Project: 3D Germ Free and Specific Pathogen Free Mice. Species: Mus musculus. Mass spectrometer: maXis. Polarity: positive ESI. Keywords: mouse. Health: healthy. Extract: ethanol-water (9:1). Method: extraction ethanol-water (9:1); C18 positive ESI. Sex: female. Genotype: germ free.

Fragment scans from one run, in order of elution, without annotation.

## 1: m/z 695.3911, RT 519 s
225.0422=23;337.1674=67;337.2693=23;337.3324=14;339.1639=31;340.1606=17;343.2184=17;379.2888=44;413.2234=16;695.3876=100

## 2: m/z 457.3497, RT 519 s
116.0767=6;121.1033=6;151.1542=5;245.1819=5;252.1374=5;267.1191=5;323.2153=5;354.2013=5;397.4247=5;457.3474=100

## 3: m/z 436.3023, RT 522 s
113.0019=45;169.0260=32;189.7730=12;212.0499=14;263.2449=12;313.2677=20;324.1808=57;325.1807=13;419.3486=11;436.3002=100

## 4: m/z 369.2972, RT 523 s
97.1078=11;109.0629=10;147.1222=10;182.0166=10;184.2062=10;311.2920=22;320.0676=11;324.3257=94;325.3276=21;369.2982=100

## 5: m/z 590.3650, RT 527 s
143.0137=19;184.0760=26;191.1144=19;234.1516=37;258.1098=27;262.1430=29;478.2554=22;530.3431=57;531.3442=23;590.3651=100

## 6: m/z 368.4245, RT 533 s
80.0612=14;81.0710=11;86.0991=13;184.0714=17;271.0523=11;287.1910=11;324.3255=56;325.2416=12;325.3329=23;368.4237=100

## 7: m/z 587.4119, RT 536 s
190.1621=13;244.1333=23;262.1421=27;289.1887=13;421.2486=25;422.2594=24;464.2075=13;530.3538=19;585.3994=22;587.4150=100

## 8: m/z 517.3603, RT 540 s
177.1157=16;219.1976=16;247.1067=18;303.1655=24;304.1502=20;349.7084=17;369.2217=15;387.2359=17;515.3896=100;517.3613=96

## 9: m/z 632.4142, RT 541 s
235.0914=10;331.2190=10;351.2257=10;460.2650=18;520.2846=13;572.3904=25;575.3616=13;576.3981=16;630.4138=14;632.4147=100

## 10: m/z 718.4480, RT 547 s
184.0753=38;334.1641=22;363.2920=17;546.3036=23;577.5231=32;578.5228=15;606.3295=14;655.4210=15;716.4496=23;718.4489=100

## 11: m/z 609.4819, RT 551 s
120.9085=5;127.0860=5;184.0719=10;196.1098=5;227.0156=6;280.1522=7;309.1871=5;327.2275=100;328.2299=34;607.3805=12

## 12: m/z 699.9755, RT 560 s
159.1335=20;184.0735=100;186.1211=40;215.1478=19;233.1713=25;313.2052=19;357.2794=19;418.2824=20;505.3302=27;699.9778=38

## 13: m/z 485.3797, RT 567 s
97.0999=10;155.0155=11;155.1839=9;199.2005=8;219.1029=10;244.2335=10;341.3054=8;409.2213=9;421.8515=9;485.3805=100

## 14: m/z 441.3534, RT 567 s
98.8669=9;98.9835=11;160.0703=9;181.1299=8;239.1622=9;264.1163=10;308.8163=9;317.1331=11;439.3487=10;441.3543=100

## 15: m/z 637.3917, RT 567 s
211.0977=100;264.2649=18;269.1032=14;307.1557=12;391.2117=20;576.3737=14;634.3976=16;634.4335=17;635.3790=25;637.3854=37

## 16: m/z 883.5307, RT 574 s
184.0747=35;203.1280=16;305.9808=19;310.1594=20;461.2657=14;513.3162=14;527.3180=19;551.3562=16;569.2381=17;883.5299=100

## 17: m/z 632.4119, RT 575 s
224.0651=15;262.1493=18;267.1390=14;293.1703=21;308.1484=14;458.2539=16;572.3868=34;573.3879=15;630.3945=19;632.4132=100

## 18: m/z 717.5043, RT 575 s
117.0897=68;175.1297=65;184.0796=99;186.1257=68;204.0857=69;233.1752=100;291.2195=78;331.2057=64;389.2536=67;429.2792=62

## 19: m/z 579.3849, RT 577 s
237.1253=12;375.3384=14;403.2156=14;409.1851=14;447.3008=12;465.2376=14;466.2463=14;468.2675=12;577.3683=33;579.3870=100

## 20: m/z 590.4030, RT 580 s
309.3258=8;310.3127=11;311.3137=12;350.7273=8;368.1335=8;414.2637=7;473.3664=8;478.2781=31;479.2830=11;590.4016=100

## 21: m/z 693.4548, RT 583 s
211.0939=6;227.1255=5;329.2363=3;437.2099=7;483.3604=4;505.3500=14;506.3586=6;691.4523=4;691.4938=4;693.4549=100

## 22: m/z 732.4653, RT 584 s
184.0725=41;233.1779=14;249.1057=15;306.1673=18;389.3442=13;391.1017=12;672.4363=12;686.4443=12;730.4530=21;732.4648=100

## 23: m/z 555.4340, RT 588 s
190.1214=36;208.1348=39;234.1163=46;236.1278=67;252.1226=69;254.1376=100;303.1597=23;386.2286=22;446.2498=27;498.3578=28

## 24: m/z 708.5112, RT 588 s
184.0730=100;324.2211=20;495.2622=17;551.3291=35;552.3327=21;560.3826=15;607.3914=49;608.4024=40;663.4533=52;664.4487=19

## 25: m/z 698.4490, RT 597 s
87.0462=31;200.1206=26;205.1358=19;229.1434=26;258.1613=27;261.1701=26;413.2629=23;414.2724=20;695.4901=19;698.4492=100

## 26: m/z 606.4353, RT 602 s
189.1273=35;207.1370=24;217.1214=31;235.1335=27;258.1512=97;276.1582=100;322.1650=57;336.1803=72;434.2890=42;606.4323=54

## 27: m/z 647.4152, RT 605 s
223.1022=18;235.1313=19;281.1359=38;336.2091=17;405.3422=15;538.3466=18;587.3862=18;588.3895=18;645.4879=70;647.4147=100

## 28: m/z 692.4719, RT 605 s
211.0659=14;520.3239=14;551.5296=14;610.4691=22;632.4465=40;633.4606=20;689.5146=75;689.6182=14;690.5228=23;692.4688=100

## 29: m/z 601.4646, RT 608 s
133.0938=7;134.9232=6;202.2338=6;239.1041=7;270.2447=7;421.2609=9;445.3907=7;461.2915=6;599.4412=8;601.4644=100

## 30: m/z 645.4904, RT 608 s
87.0461=12;137.0605=10;157.1241=10;175.1344=10;179.1319=13;281.1402=14;321.2176=10;392.2510=10;643.4904=11;645.4886=100

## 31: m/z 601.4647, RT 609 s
164.9840=6;167.0998=6;168.9292=6;212.1097=5;228.9957=6;229.0830=6;251.1159=5;313.2933=6;421.2487=8;601.4653=100

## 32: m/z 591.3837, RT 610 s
193.0502=42;211.0625=39;309.3281=24;310.3084=47;327.3398=23;419.2461=18;479.2617=28;480.2681=15;589.4957=17;591.3868=100

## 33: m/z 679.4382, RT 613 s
193.0853=16;221.0830=22;239.0916=57;240.0965=17;257.1027=16;495.2668=20;551.3248=36;607.3851=29;677.4089=39;679.4343=100

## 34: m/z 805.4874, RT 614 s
149.0581=37;184.0786=27;415.1745=83;416.1804=38;471.2383=83;527.3005=100;528.3024=35;563.2229=24;564.2306=26;675.3491=30

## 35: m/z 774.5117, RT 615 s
117.0912=9;184.0738=7;306.1695=6;334.1599=13;392.2231=5;519.2874=6;662.3609=8;714.4974=10;772.4930=15;774.5127=100

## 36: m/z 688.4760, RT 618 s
175.0922=9;308.1491=9;516.3264=9;574.3265=12;576.3497=13;631.4052=12;685.4360=40;686.4429=46;686.8364=9;688.4747=100

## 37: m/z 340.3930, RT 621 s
105.0707=10;123.1150=8;142.1592=12;175.0342=10;226.2575=10;281.1023=10;295.1856=9;297.3138=11;338.3342=10;340.3906=100

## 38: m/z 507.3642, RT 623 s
62.9248=11;152.1947=10;179.0678=11;182.1614=9;208.0702=13;371.1678=10;395.2379=19;504.2823=10;505.3402=19;507.3640=100

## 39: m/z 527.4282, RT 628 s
118.9686=11;127.9430=12;135.0107=12;184.0900=14;337.2448=14;359.1794=12;483.3435=13;485.4917=15;524.3241=11;527.4261=100

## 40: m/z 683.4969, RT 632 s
137.1069=16;183.0667=17;306.1282=21;335.2198=27;391.2726=16;392.2807=19;519.3640=82;520.3715=57;626.4441=17;683.4937=100

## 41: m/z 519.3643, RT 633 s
157.1289=15;207.1766=16;250.1623=14;360.2728=15;407.2419=31;408.2449=21;517.3731=18;517.4146=22;517.5015=17;519.3669=100

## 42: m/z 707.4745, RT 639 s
164.9199=56;184.0685=29;222.8780=20;487.3263=18;594.3602=19;596.3407=18;646.4666=41;663.4463=24;705.4769=26;707.4756=100

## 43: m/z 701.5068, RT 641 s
157.1141=16;371.1682=17;391.2633=15;459.3188=16;573.3585=16;698.9691=27;699.4365=21;699.4703=40;699.5758=15;701.5021=100

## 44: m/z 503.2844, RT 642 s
67.0247=13;148.9969=14;181.9740=14;200.0631=12;342.3022=12;444.3596=14;457.2737=21;501.3123=15;501.3699=24;503.2846=100

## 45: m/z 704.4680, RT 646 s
157.1233=56;158.1223=18;177.1243=19;200.1277=20;206.1435=17;215.1495=17;243.1601=17;701.5043=100;702.5083=54;704.4658=70

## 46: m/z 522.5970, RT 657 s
87.0442=16;158.0209=11;185.1546=10;226.9532=11;269.8233=10;358.1599=11;381.3144=13;481.2882=14;485.3481=11;522.5925=100

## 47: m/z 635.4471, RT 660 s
142.9377=8;157.0841=6;409.1800=9;411.2081=7;521.3067=8;523.3193=18;524.3251=7;633.4344=47;633.5059=7;635.4488=100

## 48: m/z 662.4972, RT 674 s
192.8140=12;232.9124=17;337.1725=12;420.3170=16;421.2883=12;550.3720=20;550.4265=15;551.3466=13;601.4543=20;662.4955=100

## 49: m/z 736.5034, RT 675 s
117.0971=39;184.0699=46;237.0799=50;239.0919=100;306.1398=41;398.7184=38;623.3765=36;733.4838=63;734.4791=88;736.5092=80

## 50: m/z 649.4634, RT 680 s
213.0741=28;478.3194=5;535.3196=6;536.3210=5;537.3392=15;589.4417=19;590.4446=9;647.4435=32;647.5119=5;649.4635=100

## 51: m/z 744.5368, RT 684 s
251.0944=5;269.1030=7;305.1729=4;308.1506=7;572.4004=3;666.5245=4;684.5145=9;685.5227=7;742.5139=13;744.5358=100

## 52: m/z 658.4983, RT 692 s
87.0441=12;374.2763=12;432.2272=14;544.3624=20;545.3568=13;546.3826=23;547.3741=17;601.4388=12;656.4858=78;658.5004=100

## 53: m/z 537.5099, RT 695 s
250.2527=16;262.2521=100;263.2550=34;263.2943=13;264.2650=15;280.2609=23;281.2607=11;282.2788=47;299.3097=15;488.4680=13

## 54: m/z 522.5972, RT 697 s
75.8909=13;124.0874=15;154.0493=14;206.0393=15;242.8469=13;271.3140=14;385.3052=13;453.3332=12;487.2939=22;522.5925=100

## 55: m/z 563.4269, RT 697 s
158.0397=23;262.2493=35;264.2621=23;282.2765=50;310.3155=23;457.2799=24;560.5164=25;561.3248=62;561.3698=37;563.4285=100

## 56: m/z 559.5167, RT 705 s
216.9213=14;264.2683=100;282.2812=19;389.8765=9;514.5029=10;544.5127=26;544.5656=9;556.5057=10;557.4781=12;559.5178=46

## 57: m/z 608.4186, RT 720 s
189.0343=11;264.2617=14;281.3024=12;325.3167=12;433.8701=14;437.2347=14;480.1588=12;587.6108=13;605.5898=15;608.4202=100

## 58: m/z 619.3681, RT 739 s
123.1195=17;188.9305=18;193.0153=25;269.8687=17;292.2423=23;336.9822=17;354.9764=21;467.3004=17;559.3625=17;619.3676=100

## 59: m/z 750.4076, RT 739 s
242.9337=15;329.1174=14;374.1534=15;547.3242=13;709.3793=100;710.3806=38;711.3865=59;711.4732=14;712.3784=19;747.4947=15

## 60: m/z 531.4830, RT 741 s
156.9594=14;158.9660=15;164.0253=17;203.0683=16;226.9561=14;248.2324=14;335.0254=16;395.1573=15;529.4468=13;531.4850=100

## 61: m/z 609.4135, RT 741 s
98.9184=13;148.9847=11;213.0083=12;216.9752=13;253.9560=11;283.2484=12;344.3129=13;427.0327=12;607.5250=14;609.4149=100

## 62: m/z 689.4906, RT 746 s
216.9237=15;239.0582=12;285.2676=12;313.6917=11;439.3037=12;523.3275=13;576.7340=12;577.3724=18;687.4428=19;689.4937=100

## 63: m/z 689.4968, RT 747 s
87.0444=14;330.8300=17;434.3391=13;465.2617=13;577.3740=23;578.3776=20;686.4409=22;686.5048=13;687.0309=14;689.4969=100

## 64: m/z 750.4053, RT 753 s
214.2142=17;221.1473=16;233.1662=17;486.7114=16;695.3030=16;709.3788=100;710.3821=98;711.3752=80;712.3782=26;747.4783=23

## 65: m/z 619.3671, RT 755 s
80.9513=13;199.9760=12;268.2943=12;273.1907=12;339.1723=13;422.4857=13;452.2218=14;574.3592=15;617.4249=14;619.3668=100

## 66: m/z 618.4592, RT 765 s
80.9503=13;175.1397=9;234.9726=9;514.9167=11;542.5036=9;560.5004=100;560.5576=13;561.4996=12;603.5477=9;615.5746=15

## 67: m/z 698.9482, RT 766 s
139.1114=9;167.1052=9;195.8038=9;222.1208=10;226.9971=10;335.3062=9;443.2581=10;560.5028=100;561.5052=44;562.5106=14

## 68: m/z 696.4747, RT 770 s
87.0478=7;99.0785=7;226.9698=7;493.1210=7;552.7320=7;560.5016=100;561.5047=46;692.4999=15;693.5056=7;693.5556=8

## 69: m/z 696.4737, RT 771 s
87.0477=15;200.1328=14;241.0347=13;439.3566=14;463.2008=15;474.3044=13;560.4999=100;561.5020=60;562.5150=19;692.5062=16

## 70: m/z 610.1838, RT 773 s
120.0030=18;221.0826=20;239.0956=20;285.0114=19;299.0606=23;355.0693=100;356.0689=26;357.0753=16;415.0434=17;420.0020=17

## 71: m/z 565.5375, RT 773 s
100.0803=12;158.9676=12;250.2536=13;262.2533=30;263.2538=12;264.2695=100;265.2709=41;282.2789=29;562.3262=25;562.5128=15

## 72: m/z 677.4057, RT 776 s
125.0192=19;270.9802=23;274.9263=21;560.5253=27;561.5037=19;596.3943=24;606.6226=19;607.3768=23;675.4417=35;677.4092=100

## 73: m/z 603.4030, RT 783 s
205.0841=13;475.3348=14;537.3919=76;537.4850=16;538.3958=17;539.3879=14;554.3723=14;571.4733=14;601.4771=13;603.4077=100

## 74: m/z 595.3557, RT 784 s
181.0802=13;185.1162=14;242.2924=14;261.0656=15;331.2119=13;422.2268=13;423.0319=12;537.3936=100;538.3958=27;539.3930=20

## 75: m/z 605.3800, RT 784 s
96.9217=9;217.1006=11;322.0261=10;330.1275=10;399.2375=11;529.5057=10;537.3927=100;538.3959=30;539.3914=11;603.4120=20

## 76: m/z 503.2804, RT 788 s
169.8501=14;179.0704=15;245.2286=14;399.2324=12;457.1375=13;457.2750=33;458.2747=12;458.3091=14;501.3636=15;503.2807=100

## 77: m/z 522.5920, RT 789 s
119.0163=16;156.9669=19;163.0009=18;181.9441=21;185.0406=16;327.2267=18;382.3270=18;383.1814=17;405.1779=18;522.5924=100

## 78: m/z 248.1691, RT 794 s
52.0222=10;92.0397=11;105.0688=9;107.0629=35;124.0882=100;148.0891=16;148.1246=10;151.1227=9;188.1092=10;206.1395=12

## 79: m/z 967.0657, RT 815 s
178.9719=14;191.1637=13;623.7200=16;768.4863=19;821.3298=15;823.7300=13;845.0555=13;876.3069=12;922.0100=100;922.9989=29

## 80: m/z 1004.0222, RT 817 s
181.0976=18;230.8917=21;248.9028=24;296.8201=16;783.9318=19;862.6609=20;867.9704=22;921.9907=29;943.9950=100;945.0042=18

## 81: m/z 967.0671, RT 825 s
318.7950=8;679.7317=9;686.1682=9;737.6066=8;759.5460=12;766.6241=11;778.7695=8;922.0050=100;923.0104=21;936.0114=8
